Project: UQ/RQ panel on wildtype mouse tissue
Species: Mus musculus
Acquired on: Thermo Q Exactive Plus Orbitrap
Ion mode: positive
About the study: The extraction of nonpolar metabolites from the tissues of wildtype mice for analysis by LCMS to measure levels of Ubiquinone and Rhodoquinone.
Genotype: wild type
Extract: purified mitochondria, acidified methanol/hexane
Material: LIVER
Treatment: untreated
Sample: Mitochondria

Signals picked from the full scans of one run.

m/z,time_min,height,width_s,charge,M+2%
775.613,2.62,2.2e4,1,-,-
814.682,2.62,4.8e4,20,-,-
929.772,2.62,3.2e4,6,-,-
838.556,2.63,6.6e4,2,-,-
802.538,2.63,3.9e4,5,-,-
754.544,2.63,2.7e4,9,-,-
828.550,2.63,7.4e4,6,-,-
900.556,2.63,1.9e4,14,1,-
918.546,2.63,1.9e4,2,-,-
620.515,2.63,4.4e4,3,-,-
800.619,2.63,2.0e4,7,-,-
872.721,2.63,1.9e4,2,-,-
805.555,2.63,5.6e4,6,-,-
815.548,2.63,3.5e4,13,-,-
856.587,2.64,7.8e4,5,1,-
757.558,2.64,4.2e4,6,-,-
852.538,2.64,3.0e4,2,1,-
902.759,2.64,2.2e4,8,-,-
803.542,2.64,2.1e4,6,-,-
850.563,2.64,3.3e4,3,-,-
730.548,2.64,2.9e4,16,-,-
844.532,2.64,2.3e4,10,-,-
912.563,2.64,3.3e4,51,1,-
778.560,2.64,3.1e4,5,-,-
872.714,2.65,2.0e4,3,1,-
926.521,2.66,2.7e4,4,-,-
860.526,2.66,2.9e4,1,-,-
832.246,2.66,2.4e4,28,-,-
852.527,2.66,2.3e4,4,-,-
754.549,2.68,1.9e4,7,-,-
839.548,2.68,2.9e4,4,-,-
852.510,2.69,2.1e4,1,-,-
926.525,2.71,2.2e4,1,-,-
814.708,2.72,4.2e4,2,-,-
852.511,2.72,2.2e4,2,-,-
797.594,2.73,1.9e4,1,-,-
903.593,2.73,2.4e4,9,-,-
818.580,2.74,2.4e4,2,-,-
861.521,2.75,2.0e4,2,-,-
929.776,2.76,2.3e4,7,1,-
858.511,2.77,3.0e4,10,-,-
839.545,2.78,2.5e4,16,-,-
758.228,2.78,2.7e4,9,-,-
815.700,2.78,2.6e4,3,-,-
860.503,2.79,2.9e4,10,-,-
903.587,2.80,2.6e4,1,-,-
861.522,2.80,2.0e4,2,-,-
730.549,2.81,2.3e4,59,-,-
857.603,2.84,2.4e4,2,-,-
856.589,2.84,4.9e4,5,-,-
814.555,2.85,5.7e4,2,-,-
754.550,2.85,2.2e4,4,-,-
797.587,2.85,2.2e4,8,-,-
926.519,2.85,2.5e4,30,-,-
929.765,2.85,2.3e4,4,-,-
815.695,2.85,2.3e4,2,-,-
818.587,2.85,2.6e4,14,-,-
852.551,2.85,2.1e4,1,-,-
671.532,2.86,4.8e4,4,1,-
828.547,2.86,4.6e4,7,1,-
854.573,2.86,2.2e4,6,-,-
802.539,2.87,3.3e4,5,-,-
805.557,2.87,3.3e4,6,-,-
850.560,2.87,2.9e4,4,-,-
815.544,2.87,2.6e4,4,-,-
852.534,2.87,2.4e4,1,-,-
858.587,2.87,1.9e4,1,-,-
736.579,2.87,2.3e4,17,-,-
857.594,2.88,2.1e4,1,-,-
860.495,2.88,2.5e4,1,-,-
815.689,2.89,2.5e4,3,-,-
927.525,2.89,1.9e4,41,-,-
931.518,2.90,2.6e4,49,-,-
929.773,2.90,2.2e4,5,-,-
861.530,2.91,1.9e4,3,-,-
815.551,2.91,2.8e4,28,-,-
850.552,2.94,2.0e4,3,-,-
852.529,2.94,1.9e4,24,-,-
798.591,2.95,2.3e4,1,-,-
831.578,2.95,1.9e4,2,-,-
878.586,2.96,2.3e4,1,-,-
686.201,2.96,2.0e4,97,-,-
860.503,2.96,3.0e4,14,-,-
850.555,2.97,1.8e4,14,-,-
814.708,2.97,4.4e4,2,-,-
815.544,2.97,2.5e4,3,-,-
815.703,2.98,2.4e4,38,-,-
831.570,2.98,1.8e4,13,-,-
903.595,2.98,2.6e4,11,-,-
797.585,2.98,2.1e4,15,-,-
912.565,3.07,2.6e4,36,-,-
814.708,3.10,4.6e4,5,-,-
818.579,3.11,2.0e4,4,-,-
814.682,3.14,4.2e4,4,-,-
758.230,3.20,2.8e4,48,-,-
929.777,3.20,2.0e4,35,-,-
861.529,3.24,2.3e4,23,-,-
814.682,3.33,4.7e4,3,-,-
798.589,3.35,1.9e4,6,-,-
903.593,3.37,2.8e4,31,-,-
